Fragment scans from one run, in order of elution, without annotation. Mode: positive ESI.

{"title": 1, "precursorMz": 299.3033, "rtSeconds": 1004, "mzs": [90.9762, 95.0507, 95.0851, 121.1011, 133.0868, 162.0796, 181.1247, 254.8848, 297.2985, 299.3052], "intensities": [49, 70, 100, 57, 49, 51, 56, 54, 49, 66]}

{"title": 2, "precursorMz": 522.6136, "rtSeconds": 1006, "mzs": [209.9174, 270.3130, 298.3451, 301.0504, 357.1491, 399.7858, 439.8424, 457.0762, 495.8344, 496.8335], "intensities": [14, 26, 40, 18, 100, 23, 27, 13, 38, 24]}

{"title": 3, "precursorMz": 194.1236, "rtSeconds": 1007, "mzs": [77.0383, 89.0386, 105.0702, 106.0731, 107.0492, 133.0666, 134.0705, 135.0438, 136.0468, 136.0570], "intensities": [4, 5, 28, 8, 36, 27, 4, 100, 13, 5]}

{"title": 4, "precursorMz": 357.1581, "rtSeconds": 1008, "mzs": [95.0493, 107.0753, 165.0672, 189.0170, 190.9646, 301.1620, 315.1482, 327.0488, 355.1555, 355.2940], "intensities": [61, 56, 53, 54, 61, 53, 54, 88, 89, 100]}

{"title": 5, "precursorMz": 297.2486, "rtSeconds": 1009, "mzs": [136.0595, 148.1202, 153.0397, 207.0606, 217.1053, 219.8948, 228.0970, 237.0868, 241.0447, 295.3116], "intensities": [100, 65, 76, 61, 67, 78, 67, 98, 63, 63]}

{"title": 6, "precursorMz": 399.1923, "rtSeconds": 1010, "mzs": [139.0199, 142.9362, 190.9042, 298.2574, 357.1436, 357.1582, 359.1518, 367.3198, 397.2830, 397.3288], "intensities": [4, 5, 5, 4, 21, 12, 4, 4, 5, 100]}

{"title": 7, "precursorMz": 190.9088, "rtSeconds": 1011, "mzs": [79.0573, 89.0390, 90.0446, 103.0556, 105.0703, 106.0724, 106.9034, 118.0436, 133.0660, 133.0934], "intensities": [7, 10, 8, 10, 76, 8, 6, 8, 100, 5]}

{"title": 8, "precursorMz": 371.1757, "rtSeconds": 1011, "mzs": [107.0711, 108.0801, 111.0440, 167.1288, 187.0459, 246.9292, 268.8212, 275.2594, 275.2737, 369.2912], "intensities": [100, 9, 13, 9, 9, 9, 14, 45, 16, 20]}

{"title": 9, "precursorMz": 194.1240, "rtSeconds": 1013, "mzs": [89.0398, 105.0696, 106.0740, 107.0491, 133.0651, 134.0667, 135.0443, 135.0709, 136.0482, 192.1412], "intensities": [5, 32, 4, 53, 28, 6, 100, 5, 9, 6]}

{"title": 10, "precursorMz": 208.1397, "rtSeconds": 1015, "mzs": [95.0493, 105.0636, 106.0829, 107.0492, 117.0455, 147.0776, 149.0603, 150.0742, 151.0437, 192.1012], "intensities": [18, 23, 20, 95, 14, 17, 100, 38, 22, 31]}

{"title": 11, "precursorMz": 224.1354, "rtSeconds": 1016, "mzs": [79.0536, 91.0543, 93.0698, 95.0489, 103.0529, 119.0490, 120.0563, 121.0650, 165.0551, 166.0588], "intensities": [6, 49, 52, 6, 7, 18, 6, 47, 100, 13]}

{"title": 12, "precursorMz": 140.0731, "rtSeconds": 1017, "mzs": [97.0099, 102.9560, 112.9726, 116.9717, 117.9781, 118.9645, 119.0313, 133.9754, 135.9547, 135.9774], "intensities": [32, 49, 30, 100, 50, 60, 35, 74, 73, 49]}

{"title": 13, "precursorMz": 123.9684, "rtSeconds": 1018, "mzs": [84.9598, 95.0134, 101.9473, 102.9560, 105.0385, 116.9709, 117.9431, 119.9499, 119.9582, 120.9664], "intensities": [9, 11, 13, 19, 11, 100, 10, 21, 21, 10]}

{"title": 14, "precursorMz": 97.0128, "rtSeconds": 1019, "mzs": [72.9365, 76.9288, 78.0905, 87.0023, 90.9499], "intensities": [43, 32, 49, 100, 38]}

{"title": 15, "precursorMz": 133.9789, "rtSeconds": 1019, "mzs": [94.9493, 101.9433, 105.0391, 106.8758, 114.0474, 117.0206, 118.9660, 121.9660, 125.0529, 131.9730], "intensities": [28, 41, 62, 32, 47, 35, 63, 100, 28, 30]}

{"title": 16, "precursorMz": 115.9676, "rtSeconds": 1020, "mzs": [72.9379, 84.9387, 100.0060, 104.9491, 105.0385, 111.9871, 112.0130, 112.0422, 112.9514, 114.0441], "intensities": [100, 18, 19, 18, 48, 19, 19, 23, 18, 21]}

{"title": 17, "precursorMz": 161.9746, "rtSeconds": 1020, "mzs": [102.9466, 116.9726, 118.9660, 132.9640, 134.9633, 135.9688, 148.9627, 148.9774, 150.9558, 154.9638], "intensities": [40, 61, 48, 69, 93, 43, 71, 42, 100, 81]}

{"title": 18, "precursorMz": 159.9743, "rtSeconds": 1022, "mzs": [113.9631, 115.9642, 116.9733, 131.9737, 132.9569, 132.9942, 136.9539, 148.9627, 148.9712, 149.9848], "intensities": [63, 41, 100, 37, 41, 37, 63, 60, 38, 65]}

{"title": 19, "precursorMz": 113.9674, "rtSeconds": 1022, "mzs": [72.9364, 90.9477, 90.9981, 98.0075, 98.0273, 101.1051, 104.9509, 107.0136, 108.0120, 109.0022], "intensities": [38, 100, 28, 70, 23, 29, 35, 29, 39, 31]}

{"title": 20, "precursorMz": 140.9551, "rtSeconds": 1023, "mzs": [83.9308, 84.9601, 97.0099, 113.9632, 116.9744, 117.9368, 118.9411, 119.9499, 131.9753, 136.9537], "intensities": [32, 65, 32, 86, 42, 29, 54, 100, 79, 75]}

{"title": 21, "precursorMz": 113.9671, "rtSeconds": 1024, "mzs": [72.9365, 73.9269, 90.9480, 98.0096, 99.0104, 107.0091, 108.0136, 108.0820, 108.9557, 109.0118], "intensities": [100, 46, 83, 96, 34, 39, 74, 34, 60, 47]}

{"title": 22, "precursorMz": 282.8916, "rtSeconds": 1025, "mzs": [154.9660, 179.0025, 208.8878, 226.8919, 231.8981, 236.8735, 249.9107, 259.8845, 259.9050, 260.8938], "intensities": [37, 28, 30, 100, 29, 49, 83, 30, 24, 24]}

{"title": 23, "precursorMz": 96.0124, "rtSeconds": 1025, "mzs": [78.8227, 88.9623, 96.0096], "intensities": [6, 21, 100]}

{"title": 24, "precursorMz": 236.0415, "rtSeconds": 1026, "mzs": [140.9506, 148.9924, 151.9649, 163.9727, 176.9836, 177.9842, 193.0412, 195.9914, 200.0184, 226.8927], "intensities": [15, 20, 13, 13, 100, 14, 12, 18, 13, 16]}

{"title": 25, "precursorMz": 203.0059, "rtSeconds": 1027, "mzs": [131.9742, 132.9603, 136.9503, 148.9743, 148.9909, 154.9621, 159.9677, 162.9662, 176.9868, 177.9783], "intensities": [100, 53, 43, 42, 60, 46, 80, 69, 54, 45]}

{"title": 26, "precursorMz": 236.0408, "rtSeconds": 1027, "mzs": [90.9479, 125.0041, 125.0178, 153.9516, 153.9587, 175.0253, 176.9848, 177.9886, 194.9798, 194.9931], "intensities": [16, 33, 17, 21, 30, 24, 100, 20, 18, 32]}

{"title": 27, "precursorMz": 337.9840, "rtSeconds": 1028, "mzs": [216.8667, 226.8916, 238.9211, 252.8679, 253.8745, 254.8886, 272.8549, 273.8576, 280.9051, 295.8920], "intensities": [18, 28, 17, 15, 15, 34, 100, 12, 15, 14]}

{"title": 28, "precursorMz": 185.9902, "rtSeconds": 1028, "mzs": [116.9718, 117.9577, 117.9814, 118.9649, 119.9676, 132.9657, 132.9809, 133.9736, 148.9614, 150.9712], "intensities": [100, 28, 72, 53, 30, 63, 23, 41, 76, 37]}

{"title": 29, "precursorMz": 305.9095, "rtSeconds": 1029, "mzs": [214.8951, 215.8997, 226.8924, 236.9082, 253.8820, 254.8884, 264.9128, 282.8833, 284.8866, 298.9159], "intensities": [32, 75, 59, 20, 100, 50, 21, 65, 45, 22]}

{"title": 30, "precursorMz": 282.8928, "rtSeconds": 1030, "mzs": [154.9631, 155.9766, 215.8952, 224.8785, 226.8912, 231.9020, 249.9132, 250.9066, 254.8885, 259.8919], "intensities": [56, 28, 38, 46, 59, 33, 82, 29, 69, 100]}

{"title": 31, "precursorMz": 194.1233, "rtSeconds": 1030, "mzs": [83.9294, 102.9482, 105.0709, 107.0473, 107.0571, 123.9618, 133.0660, 135.0459, 136.0457, 172.0025], "intensities": [12, 7, 9, 29, 11, 8, 29, 100, 17, 7]}

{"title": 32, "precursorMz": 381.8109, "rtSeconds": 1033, "mzs": [215.8989, 216.9042, 226.8952, 229.9144, 238.9175, 254.8876, 293.9001, 296.9297, 309.9439, 330.8204], "intensities": [100, 51, 69, 30, 33, 48, 41, 84, 29, 38]}

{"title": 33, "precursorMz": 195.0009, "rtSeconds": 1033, "mzs": [95.0478, 104.9601, 107.0480, 113.9608, 124.9999, 135.0436, 135.0809, 149.9599, 167.0279, 171.9664], "intensities": [5, 5, 23, 4, 5, 100, 5, 10, 5, 5]}

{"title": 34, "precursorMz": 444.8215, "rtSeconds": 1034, "mzs": [226.8949, 226.9079, 254.8797, 254.8843, 287.8275, 301.8117, 336.8031, 381.8036, 399.8239, 442.8084], "intensities": [100, 35, 46, 65, 38, 34, 35, 38, 34, 41]}

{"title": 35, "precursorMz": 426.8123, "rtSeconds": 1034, "mzs": [226.8926, 302.8255, 314.8207, 330.8169, 336.8036, 336.8250, 354.8101, 356.8121, 381.7982, 401.8141], "intensities": [72, 27, 51, 34, 33, 24, 100, 35, 34, 31]}

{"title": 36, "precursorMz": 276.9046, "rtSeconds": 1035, "mzs": [132.9944, 136.9524, 148.9895, 153.9571, 158.9720, 176.9858, 177.9854, 194.9946, 202.9989, 236.0320], "intensities": [7, 11, 14, 10, 8, 100, 9, 19, 20, 17]}

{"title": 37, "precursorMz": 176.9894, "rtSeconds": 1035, "mzs": [125.0032, 132.9959, 133.9872, 135.9459, 136.9565, 137.0385, 146.9758, 148.9921, 149.9846, 153.9530], "intensities": [25, 23, 23, 28, 28, 100, 24, 36, 24, 24]}

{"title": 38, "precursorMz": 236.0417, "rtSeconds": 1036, "mzs": [90.9473, 135.9711, 136.9533, 148.9877, 153.0002, 158.9770, 176.9834, 177.0083, 177.9830, 194.9930], "intensities": [10, 11, 13, 11, 10, 15, 100, 13, 13, 28]}

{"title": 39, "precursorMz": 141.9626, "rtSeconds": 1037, "mzs": [102.9434, 113.9663, 114.9614, 117.9598, 118.9444, 118.9761, 124.9502, 125.9636, 131.9718, 136.9538], "intensities": [49, 33, 30, 20, 27, 27, 22, 24, 100, 83]}

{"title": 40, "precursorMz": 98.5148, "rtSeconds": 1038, "mzs": [72.9378, 82.0655, 84.9500, 87.0035, 90.9472, 96.0140], "intensities": [51, 17, 18, 100, 66, 44]}

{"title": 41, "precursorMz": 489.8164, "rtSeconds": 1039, "mzs": [215.9010, 226.8941, 314.8188, 336.8044, 337.8031, 344.8366, 354.8077, 381.7987, 399.8181, 471.7877], "intensities": [67, 100, 60, 41, 42, 39, 59, 86, 36, 36]}

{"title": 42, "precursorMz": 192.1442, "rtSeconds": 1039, "mzs": [77.0443, 89.0836, 105.0710, 107.0491, 133.0651, 135.0458, 135.0756, 167.0299, 169.9508, 171.9845], "intensities": [20, 15, 66, 37, 52, 100, 18, 16, 16, 16]}

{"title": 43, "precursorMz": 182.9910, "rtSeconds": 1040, "mzs": [113.9624, 116.9703, 117.9579, 131.9769, 131.9980, 140.9459, 148.9731, 148.9780, 149.9844, 159.9653], "intensities": [18, 38, 24, 100, 25, 18, 30, 30, 31, 44]}

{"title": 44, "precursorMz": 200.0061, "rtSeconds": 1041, "mzs": [113.9650, 131.9760, 132.9944, 141.9606, 147.9688, 148.9763, 148.9883, 149.9818, 159.9691, 177.9761], "intensities": [37, 76, 17, 17, 19, 27, 19, 23, 100, 21]}

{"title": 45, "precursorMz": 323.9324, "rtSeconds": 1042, "mzs": [197.8912, 214.8934, 215.9011, 215.9160, 226.8947, 249.9089, 251.8906, 258.8831, 280.8687, 282.8816], "intensities": [17, 19, 66, 21, 100, 16, 23, 17, 21, 37]}

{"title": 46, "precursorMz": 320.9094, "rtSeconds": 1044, "mzs": [197.8922, 198.8989, 215.9021, 226.8928, 251.8937, 252.8706, 253.8820, 254.8890, 256.8835, 296.8879], "intensities": [10, 23, 44, 100, 12, 15, 16, 51, 13, 10]}

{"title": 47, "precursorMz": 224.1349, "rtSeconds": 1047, "mzs": [79.0553, 91.0530, 93.0695, 103.0614, 119.0478, 121.0634, 155.9738, 165.0543, 166.0592, 177.9566], "intensities": [25, 81, 64, 20, 41, 40, 21, 100, 26, 20]}

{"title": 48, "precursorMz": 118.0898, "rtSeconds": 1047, "mzs": [72.9365, 75.9384, 87.0067, 90.9484, 97.0099, 103.9603, 104.0649, 111.9898, 113.1435, 113.9591], "intensities": [52, 30, 57, 37, 38, 45, 35, 73, 50, 100]}

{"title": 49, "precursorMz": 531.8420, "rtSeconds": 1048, "mzs": [226.8929, 303.8226, 336.8067, 354.8032, 366.8335, 381.7931, 444.8123, 446.8022, 489.8085, 507.8136], "intensities": [57, 23, 58, 24, 27, 25, 37, 26, 100, 56]}

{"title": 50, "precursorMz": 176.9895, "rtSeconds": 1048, "mzs": [106.9835, 121.0523, 124.9725, 132.9650, 132.9953, 133.9960, 136.9543, 137.0426, 147.9844, 151.9981], "intensities": [28, 32, 29, 21, 100, 25, 67, 47, 44, 25]}

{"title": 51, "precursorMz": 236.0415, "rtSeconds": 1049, "mzs": [104.9632, 125.0071, 136.9484, 148.9875, 153.9565, 154.9649, 176.9858, 177.9772, 177.9885, 194.9948], "intensities": [7, 6, 6, 16, 28, 8, 100, 18, 10, 18]}

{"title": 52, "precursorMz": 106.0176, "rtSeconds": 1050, "mzs": [77.8823, 90.9470, 95.1418, 95.5125, 95.5409], "intensities": [21, 83, 72, 100, 90]}

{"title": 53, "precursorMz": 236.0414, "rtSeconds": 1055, "mzs": [125.0017, 125.9594, 135.9702, 136.9515, 148.9871, 153.9599, 167.0022, 176.9847, 177.9839, 194.9937], "intensities": [36, 13, 12, 9, 13, 9, 10, 100, 12, 21]}

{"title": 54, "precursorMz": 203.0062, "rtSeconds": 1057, "mzs": [72.9495, 84.9615, 118.9442, 131.9745, 136.9518, 136.9842, 154.9675, 159.9704, 176.9859, 177.9807], "intensities": [40, 38, 29, 100, 46, 29, 48, 79, 79, 38]}

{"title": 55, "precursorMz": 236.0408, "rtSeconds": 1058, "mzs": [108.9596, 135.9723, 136.9552, 148.9898, 158.9738, 174.9846, 176.9849, 178.9754, 193.0272, 194.9924], "intensities": [10, 11, 22, 20, 12, 11, 100, 21, 15, 38]}

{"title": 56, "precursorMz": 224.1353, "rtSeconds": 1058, "mzs": [77.0402, 91.0523, 91.0682, 92.0578, 93.0691, 121.0660, 165.0539, 166.0577, 176.9844, 217.9180], "intensities": [8, 54, 7, 12, 23, 31, 100, 20, 10, 8]}

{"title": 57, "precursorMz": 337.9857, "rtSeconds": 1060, "mzs": [197.8877, 198.9039, 215.9050, 224.9265, 226.8943, 253.8754, 254.8878, 272.8545, 277.9018, 296.9316], "intensities": [22, 38, 61, 23, 30, 27, 100, 22, 25, 33]}

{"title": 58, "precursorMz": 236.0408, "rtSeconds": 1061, "mzs": [125.0017, 135.9703, 148.9885, 152.9989, 153.9550, 158.9749, 159.9768, 176.9853, 180.9764, 194.9926], "intensities": [33, 24, 20, 16, 33, 20, 25, 100, 16, 55]}

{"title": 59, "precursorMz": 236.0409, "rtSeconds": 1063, "mzs": [125.0015, 135.9696, 136.9563, 148.9859, 153.9556, 162.9644, 176.9853, 177.9799, 177.9837, 194.9960], "intensities": [43, 18, 14, 23, 31, 20, 100, 29, 22, 32]}

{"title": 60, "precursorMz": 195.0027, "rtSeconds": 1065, "mzs": [90.0528, 100.9139, 107.0520, 119.9533, 135.0435, 135.9434, 136.0470, 176.9870, 188.9257, 189.9631], "intensities": [11, 10, 50, 10, 100, 11, 21, 12, 15, 11]}

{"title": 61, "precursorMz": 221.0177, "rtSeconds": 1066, "mzs": [118.9461, 119.0479, 135.9656, 136.9478, 136.9579, 146.9725, 153.9546, 154.9620, 179.0017, 197.0018], "intensities": [24, 22, 22, 40, 47, 19, 100, 48, 27, 29]}

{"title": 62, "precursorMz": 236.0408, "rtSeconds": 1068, "mzs": [90.9487, 108.9575, 125.0043, 135.9696, 153.9539, 162.9636, 176.9833, 193.0319, 194.9889, 195.0278], "intensities": [21, 25, 48, 28, 22, 25, 100, 27, 37, 22]}

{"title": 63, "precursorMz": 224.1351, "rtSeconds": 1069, "mzs": [79.0553, 91.0519, 93.0728, 103.0585, 121.0650, 163.0691, 165.0553, 166.0570, 178.1242, 183.1493], "intensities": [8, 37, 62, 8, 27, 8, 100, 13, 13, 7]}

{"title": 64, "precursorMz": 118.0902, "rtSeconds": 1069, "mzs": [96.0083, 104.0259, 105.0401, 110.0596, 112.8815, 113.9624, 114.0670, 115.9434, 118.0866], "intensities": [7, 10, 5, 3, 3, 4, 9, 3, 100]}

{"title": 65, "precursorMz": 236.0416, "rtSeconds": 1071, "mzs": [125.0034, 135.9684, 153.9544, 158.9737, 175.0179, 176.9841, 177.0010, 177.9857, 193.9874, 194.9933], "intensities": [15, 13, 15, 14, 13, 100, 24, 18, 12, 51]}

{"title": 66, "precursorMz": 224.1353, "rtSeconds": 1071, "mzs": [90.0441, 91.0530, 92.0540, 93.0700, 108.9718, 119.0521, 121.0669, 159.9662, 163.0381, 165.0546], "intensities": [11, 21, 10, 77, 9, 19, 66, 13, 18, 100]}

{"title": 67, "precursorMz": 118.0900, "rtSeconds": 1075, "mzs": [96.0188, 97.9742, 99.0119, 99.9570, 102.9498, 108.9559, 113.9639, 113.9771, 118.0861], "intensities": [12, 8, 10, 8, 6, 6, 33, 5, 100]}

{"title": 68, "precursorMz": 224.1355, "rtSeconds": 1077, "mzs": [77.0371, 91.0566, 93.0699, 103.0554, 113.9607, 117.9830, 119.0490, 121.0667, 165.0543, 222.1164], "intensities": [17, 37, 77, 19, 12, 12, 17, 57, 100, 12]}

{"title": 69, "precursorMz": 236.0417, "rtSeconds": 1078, "mzs": [117.9585, 125.0008, 125.0115, 135.9692, 148.9908, 153.9554, 176.9853, 177.9892, 194.9935, 200.0007], "intensities": [14, 15, 19, 31, 21, 27, 100, 13, 40, 16]}

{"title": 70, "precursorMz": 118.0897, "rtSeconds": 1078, "mzs": [98.8748, 106.0135, 106.9439, 114.0408, 118.0879], "intensities": [2, 10, 7, 10, 100]}

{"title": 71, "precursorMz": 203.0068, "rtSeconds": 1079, "mzs": [106.9755, 118.9421, 123.9691, 131.9732, 136.9561, 148.9984, 154.9584, 159.9678, 164.9806, 176.9854], "intensities": [24, 33, 31, 100, 28, 33, 51, 53, 25, 37]}

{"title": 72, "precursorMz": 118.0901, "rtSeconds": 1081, "mzs": [90.9484, 98.9860, 105.0150, 105.0385, 108.9575, 110.0949, 113.9689, 114.9614], "intensities": [100, 53, 80, 67, 57, 16, 61, 67]}

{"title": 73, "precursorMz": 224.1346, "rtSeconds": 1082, "mzs": [79.0589, 91.0556, 93.0688, 121.0651, 121.0886, 123.0445, 153.0075, 165.0511, 195.9788, 224.1310], "intensities": [19, 100, 83, 77, 15, 15, 13, 71, 13, 68]}

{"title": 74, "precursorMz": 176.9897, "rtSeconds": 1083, "mzs": [91.0550, 93.0569, 108.9591, 118.9795, 119.0596, 119.9784, 125.0016, 132.9967, 137.0360, 164.9826], "intensities": [14, 16, 12, 15, 13, 10, 31, 14, 100, 13]}

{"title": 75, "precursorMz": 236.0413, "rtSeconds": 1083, "mzs": [125.0013, 125.9624, 153.0000, 153.9568, 154.9717, 175.0150, 176.9845, 177.9827, 194.9991, 200.0016], "intensities": [17, 13, 15, 14, 10, 17, 100, 16, 30, 35]}

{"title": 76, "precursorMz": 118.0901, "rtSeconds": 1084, "mzs": [92.0525, 93.9584, 99.9448, 105.0394, 107.0167, 107.9499, 108.1218, 108.1345, 113.9640], "intensities": [50, 40, 50, 83, 42, 44, 13, 19, 100]}

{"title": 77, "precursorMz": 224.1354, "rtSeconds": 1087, "mzs": [91.0533, 93.0694, 103.0570, 105.0409, 121.0674, 149.0233, 165.0561, 165.0706, 165.0868, 177.9577], "intensities": [47, 40, 10, 11, 24, 7, 100, 13, 7, 8]}

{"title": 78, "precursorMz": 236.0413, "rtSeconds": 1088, "mzs": [125.0058, 135.9462, 135.9631, 153.9547, 176.9852, 177.9902, 178.9771, 178.9987, 193.0273, 194.9894], "intensities": [17, 27, 16, 33, 100, 22, 15, 17, 14, 20]}

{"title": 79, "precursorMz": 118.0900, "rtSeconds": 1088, "mzs": [104.8503, 105.0401, 108.9351, 113.0360, 113.9755, 114.0392, 118.0894], "intensities": [3, 15, 14, 6, 9, 13, 100]}

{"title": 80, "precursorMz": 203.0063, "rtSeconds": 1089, "mzs": [113.9671, 117.9847, 118.0379, 131.9727, 132.9992, 136.9523, 148.9784, 154.9629, 159.9662, 177.9825], "intensities": [47, 28, 31, 42, 54, 100, 36, 37, 37, 36]}

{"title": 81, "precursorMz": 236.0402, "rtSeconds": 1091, "mzs": [102.9482, 106.9946, 117.9559, 125.0021, 132.9929, 135.9649, 176.9837, 177.0023, 194.9981, 195.0034], "intensities": [12, 16, 12, 19, 21, 11, 100, 15, 27, 21]}

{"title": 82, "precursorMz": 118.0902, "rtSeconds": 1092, "mzs": [98.0909, 113.9591], "intensities": [46, 100]}

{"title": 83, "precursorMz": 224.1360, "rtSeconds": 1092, "mzs": [77.0362, 79.0540, 91.0595, 93.0718, 119.0485, 121.0645, 122.9766, 157.9877, 165.0551, 224.1320], "intensities": [16, 50, 66, 100, 24, 49, 15, 15, 90, 92]}

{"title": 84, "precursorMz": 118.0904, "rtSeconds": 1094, "mzs": [73.9282, 87.0481, 98.9845, 118.0866], "intensities": [13, 4, 12, 100]}

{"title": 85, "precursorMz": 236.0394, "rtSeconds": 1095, "mzs": [125.0002, 136.9520, 148.9869, 153.9634, 158.9775, 165.0357, 176.9864, 194.9935, 195.9938, 208.9335], "intensities": [25, 14, 20, 12, 12, 15, 100, 15, 17, 12]}

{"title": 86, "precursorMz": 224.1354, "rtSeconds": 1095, "mzs": [89.0366, 91.0545, 91.0623, 93.0690, 121.0627, 125.0016, 136.0434, 157.0079, 165.0538, 170.0027], "intensities": [28, 96, 21, 66, 40, 18, 23, 18, 100, 22]}

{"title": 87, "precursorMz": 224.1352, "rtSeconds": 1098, "mzs": [79.0542, 90.0455, 91.0545, 92.0569, 93.0706, 116.9684, 121.0700, 125.0025, 153.0151, 165.0549], "intensities": [22, 25, 100, 15, 39, 24, 31, 20, 14, 30]}

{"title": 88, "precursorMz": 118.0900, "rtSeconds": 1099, "mzs": [70.9448, 89.9410, 106.9455, 107.0183, 112.0681, 114.1013, 114.8416, 118.0881], "intensities": [2, 9, 13, 17, 13, 4, 5, 100]}

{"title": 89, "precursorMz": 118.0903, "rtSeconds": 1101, "mzs": [96.0098, 105.0385, 111.9822, 113.9661], "intensities": [78, 66, 44, 100]}

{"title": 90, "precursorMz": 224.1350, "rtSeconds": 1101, "mzs": [91.0543, 93.0705, 121.0648, 143.9579, 149.0187, 165.0545, 165.0770, 166.0626, 172.0226, 224.1327], "intensities": [64, 50, 46, 13, 20, 100, 17, 11, 11, 21]}

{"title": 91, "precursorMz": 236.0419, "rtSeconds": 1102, "mzs": [125.0029, 130.9835, 153.9587, 162.9736, 176.9863, 177.0036, 178.0008, 178.9985, 193.0337, 194.9954], "intensities": [54, 18, 26, 18, 100, 24, 19, 21, 36, 34]}

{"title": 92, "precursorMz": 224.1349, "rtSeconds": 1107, "mzs": [91.0546, 93.0318, 93.0695, 103.0535, 121.0629, 135.0436, 155.9566, 165.0554, 166.0559, 166.0757], "intensities": [59, 10, 91, 17, 21, 16, 9, 100, 27, 9]}

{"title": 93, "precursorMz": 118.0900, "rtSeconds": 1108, "mzs": [70.0246, 89.9540, 90.0470, 98.9860, 107.0658], "intensities": [19, 75, 100, 94, 25]}

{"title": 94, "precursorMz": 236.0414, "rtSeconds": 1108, "mzs": [125.0033, 150.9710, 152.9981, 158.9733, 175.0203, 176.9852, 193.0314, 194.9942, 219.0304, 219.0546], "intensities": [75, 32, 26, 33, 28, 100, 32, 41, 28, 31]}

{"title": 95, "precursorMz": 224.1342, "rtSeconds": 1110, "mzs": [91.0528, 93.0694, 97.0061, 105.0443, 119.0500, 121.0650, 122.0733, 161.9801, 165.0559, 165.0709], "intensities": [16, 82, 19, 20, 16, 42, 25, 11, 100, 24]}

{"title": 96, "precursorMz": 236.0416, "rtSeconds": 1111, "mzs": [106.9945, 125.0037, 135.9689, 136.9523, 153.9516, 175.0163, 176.9835, 193.0262, 194.9953, 218.0332], "intensities": [12, 55, 29, 10, 11, 9, 100, 14, 38, 9]}

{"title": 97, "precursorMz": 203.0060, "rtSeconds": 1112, "mzs": [84.9585, 118.9327, 131.9737, 132.0293, 133.0033, 136.9539, 146.9729, 154.9628, 162.9694, 177.9801], "intensities": [62, 28, 47, 29, 46, 100, 29, 61, 31, 42]}

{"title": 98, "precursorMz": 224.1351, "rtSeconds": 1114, "mzs": [78.9994, 91.0555, 93.0712, 94.0740, 119.0469, 121.0661, 165.0518, 166.0579, 172.0105, 184.9331], "intensities": [8, 51, 59, 16, 19, 28, 100, 9, 8, 9]}

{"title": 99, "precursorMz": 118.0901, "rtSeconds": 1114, "mzs": [79.8740, 88.9334, 96.9420, 104.0180, 114.0392, 118.0875], "intensities": [4, 9, 9, 11, 8, 100]}

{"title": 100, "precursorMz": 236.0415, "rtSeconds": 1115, "mzs": [78.9969, 124.9994, 125.0057, 132.9908, 135.9434, 153.9548, 176.9830, 176.9997, 179.0006, 195.0046], "intensities": [18, 25, 30, 19, 19, 26, 100, 19, 19, 20]}
